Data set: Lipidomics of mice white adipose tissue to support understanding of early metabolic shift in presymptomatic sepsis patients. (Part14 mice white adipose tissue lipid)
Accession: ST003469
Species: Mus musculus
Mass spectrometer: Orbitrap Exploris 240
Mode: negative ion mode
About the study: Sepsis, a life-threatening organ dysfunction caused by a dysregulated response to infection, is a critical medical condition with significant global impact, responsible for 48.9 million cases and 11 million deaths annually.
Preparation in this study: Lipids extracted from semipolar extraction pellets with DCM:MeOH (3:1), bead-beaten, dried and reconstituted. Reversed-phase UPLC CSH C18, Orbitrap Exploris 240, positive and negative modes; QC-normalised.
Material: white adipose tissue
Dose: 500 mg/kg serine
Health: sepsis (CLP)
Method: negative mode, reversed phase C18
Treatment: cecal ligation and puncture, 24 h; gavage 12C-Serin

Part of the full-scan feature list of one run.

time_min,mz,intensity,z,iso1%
4.80,820.186,2.0e6,-,-
4.80,821.186,1.8e6,1,71
4.80,297.047,1.6e6,1,22
4.84,893.085,4.6e6,-,-
4.84,903.115,2.6e6,-,-
4.85,884.053,7.2e6,1,60
4.85,882.055,6.1e6,-,-
4.85,654.302,5.3e6,1,29
4.96,789.144,1.5e7,1,70
4.96,671.099,9.6e6,1,62
4.96,743.139,9.6e6,1,67
4.96,916.007,4.9e6,1,65
4.96,914.009,4.4e6,1,72
4.96,905.113,3.5e6,1,68
4.96,924.037,2.6e6,1,71
4.97,905.978,1.8e6,1,57
5.18,704.026,4.3e6,1,55
5.19,695.130,5.6e6,1,55
5.19,714.054,5.4e6,1,55
5.19,724.083,2.0e6,1,61
5.19,708.021,1.7e6,1,45
5.21,789.144,1.5e6,1,65
5.22,206.973,1.7e6,1,6
5.32,888.061,3.0e6,-,-
5.33,743.139,4.7e7,1,69
5.33,878.032,1.0e7,1,72
5.33,870.001,9.1e6,1,62
5.33,868.003,7.9e6,1,74
5.33,779.115,5.4e6,1,72
5.33,859.107,5.2e6,1,79
5.33,202.079,2.1e6,1,11
5.34,857.131,5.6e6,1,80
5.34,806.134,4.9e6,1,72
5.36,889.061,2.2e6,1,75
5.45,822.070,4.6e6,1,62
5.45,813.175,3.7e6,1,65
5.45,832.099,2.9e6,1,63
5.45,814.040,2.4e6,1,52
5.45,812.042,1.7e6,1,68
5.47,893.155,2.1e6,1,85
